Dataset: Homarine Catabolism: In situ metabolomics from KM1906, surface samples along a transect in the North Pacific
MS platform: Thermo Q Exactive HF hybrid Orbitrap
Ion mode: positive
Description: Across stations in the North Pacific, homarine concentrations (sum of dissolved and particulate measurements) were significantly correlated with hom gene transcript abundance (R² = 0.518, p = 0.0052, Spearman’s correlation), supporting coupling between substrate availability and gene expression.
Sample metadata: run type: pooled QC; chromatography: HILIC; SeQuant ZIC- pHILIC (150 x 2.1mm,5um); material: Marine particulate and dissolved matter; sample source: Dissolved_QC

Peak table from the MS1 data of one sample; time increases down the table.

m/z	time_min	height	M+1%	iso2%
158.097	2.63	2.0e4	-	-
203.139	2.64	6.5e4	-	-
185.165	2.64	2.8e4	-	-
154.123	2.64	2.5e4	-	-
144.928	2.64	2.1e4	-	-
275.176	2.64	2.0e4	-	-
183.018	2.64	1.9e4	-	-
208.181	2.64	1.9e4	-	-
140.071	2.66	3.2e4	-	-
112.087	2.66	2.5e4	-	-
183.102	2.66	2.5e4	-	-
468.390	2.66	2.2e4	-	-
262.144	2.66	2.0e4	-	-
102.059	2.68	2.8e4	-	-
312.041	2.68	2.3e4	-	-
183.010	2.68	2.2e4	-	-
190.061	2.68	2.2e4	-	-
84.056	2.69	6.5e4	-	-
91.042	2.69	3.8e4	-	-
460.270	2.69	2.7e4	-	-
100.040	2.69	2.5e4	-	-
288.113	2.69	2.0e4	-	-
164.071	2.69	1.8e4	-	-
141.114	2.71	9.8e4	-	-
400.888	2.71	6.2e4	-	-
226.054	2.71	3.4e4	-	-
233.112	2.71	2.7e4	-	-
236.074	2.71	2.6e4	-	-
344.316	2.71	2.6e4	-	-
432.238	2.71	2.1e4	-	-
381.384	2.71	2.1e4	-	-
202.108	2.72	2.2e4	-	-
275.278	2.74	3.1e4	-	-
156.045	2.74	2.9e4	-	-
123.081	2.74	2.3e4	-	-
105.070	2.74	2.2e4	-	-
105.034	2.75	3.1e4	-	-
369.135	2.75	3.1e4	-	-
153.066	2.75	2.7e4	-	-
148.112	2.75	2.5e4	-	-
